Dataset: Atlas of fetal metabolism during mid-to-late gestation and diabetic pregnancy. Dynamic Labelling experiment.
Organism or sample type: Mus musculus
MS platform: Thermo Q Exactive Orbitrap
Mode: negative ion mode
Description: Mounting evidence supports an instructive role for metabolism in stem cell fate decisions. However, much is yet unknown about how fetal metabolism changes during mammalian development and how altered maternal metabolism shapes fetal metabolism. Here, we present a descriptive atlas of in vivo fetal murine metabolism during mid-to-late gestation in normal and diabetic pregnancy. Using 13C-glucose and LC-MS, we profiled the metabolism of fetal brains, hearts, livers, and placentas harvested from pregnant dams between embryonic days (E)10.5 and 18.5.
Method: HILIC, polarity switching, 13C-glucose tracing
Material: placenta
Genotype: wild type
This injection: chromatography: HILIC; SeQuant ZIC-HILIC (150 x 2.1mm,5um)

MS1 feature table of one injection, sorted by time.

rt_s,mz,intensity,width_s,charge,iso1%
388,210.931,2.5e5,13,-,-
388,316.980,2.5e5,13,-,-
388,285.045,2.4e5,10,-,-
388,193.012,2.3e5,13,-,-
388,114.018,2.3e5,16,-,-
391,139.983,6.0e5,17,-,-
395,181.071,6.7e5,22,1,6
398,181.028,7.5e5,23,1,4
402,242.033,2.3e7,13,1,6
402,280.103,8.3e5,16,1,11
402,250.092,4.2e5,13,-,-
402,160.060,3.1e5,16,-,-
402,423.984,2.4e5,13,-,-
402,346.006,2.2e5,13,-,-
405,290.087,1.2e6,16,1,11
405,551.138,6.5e5,13,-,-
405,449.138,3.9e5,13,-,-
405,170.996,3.7e5,39,-,-
405,189.003,3.7e5,20,-,-
405,259.090,3.3e5,13,-,-
405,192.050,2.7e5,16,-,-
408,308.098,2.1e7,16,1,12
408,118.050,6.5e6,19,1,4
408,94.979,2.5e6,192,-,-
408,617.203,1.7e6,13,-,-
408,399.094,1.3e6,10,-,-
408,87.007,1.3e6,22,1,3
408,299.024,8.3e5,16,-,-
408,170.045,7.3e5,16,-,-
408,512.141,6.4e5,13,-,-
408,377.001,5.2e5,13,-,-
408,639.185,4.3e5,10,-,-
408,500.124,3.9e5,16,-,-
408,443.120,3.6e5,13,-,-
408,298.114,3.5e5,19,1,11
408,398.097,3.4e5,10,-,-
408,119.034,2.9e5,19,-,-
408,322.094,2.8e5,13,-,-
408,395.062,2.7e5,16,-,-
408,496.146,2.6e5,16,-,-
408,74.023,2.5e5,19,-,-
408,330.080,2.5e5,16,-,-
411,195.050,3.7e7,16,1,7
411,383.099,1.8e6,16,1,14
411,177.039,6.4e5,16,1,7
411,382.103,4.6e5,16,-,-
411,211.000,3.5e5,13,-,-
415,154.061,8.6e6,13,1,6
415,331.071,3.6e6,13,1,12
415,165.039,1.8e6,16,1,5
415,288.119,1.1e6,13,-,-
415,272.088,8.2e5,13,1,9
415,215.032,5.3e5,16,-,-
415,427.125,2.9e5,16,1,18
418,231.098,1.0e6,16,1,9
418,242.079,7.0e5,28,1,8
421,367.104,2.2e6,19,1,14
421,130.050,1.6e6,22,1,7
421,433.112,9.0e5,16,1,15
421,366.108,5.7e5,19,-,-
421,256.049,3.5e5,16,-,-
421,222.061,3.4e5,12,-,-
421,78.957,2.3e5,28,-,-
424,124.001,1.4e6,9,-,-
424,316.033,7.2e5,15,1,8
424,294.028,3.6e5,15,-,-
424,298.023,2.7e5,15,-,-
424,304.070,2.2e5,18,-,-
427,124.006,3.4e8,12,1,2
427,88.039,1.1e7,22,1,3
427,249.021,7.5e6,15,1,4
427,79.956,2.6e6,15,-,-
427,125.005,2.3e6,15,-,-
427,499.050,1.8e6,15,1,14
427,374.036,8.8e5,15,-,-
427,106.979,6.5e5,9,-,-
427,624.064,5.5e5,15,1,20
427,749.079,5.4e5,15,1,24
427,335.094,3.5e5,35,-,-
427,874.093,3.5e5,15,1,31
430,171.005,1.5e7,25,1,3
430,381.109,7.3e6,15,1,11
430,256.095,3.8e6,25,1,8
430,318.095,3.1e6,25,1,10
430,197.021,2.8e6,25,-,-
430,130.061,1.1e6,22,1,5
430,125.003,9.9e5,15,-,-
430,226.047,6.2e5,25,1,8
430,506.123,5.9e5,15,1,13
430,631.138,4.8e5,18,1,20
430,152.994,4.8e5,25,-,-
430,353.095,4.1e5,16,-,-
430,307.114,4.0e5,16,-,-
430,432.128,3.5e5,12,-,-
430,630.119,3.1e5,19,-,-
430,505.105,2.6e5,19,-,-
430,124.020,2.3e5,15,-,-
433,363.073,2.6e6,16,1,12
433,300.039,2.2e6,16,1,8
433,125.016,1.5e6,19,1,5
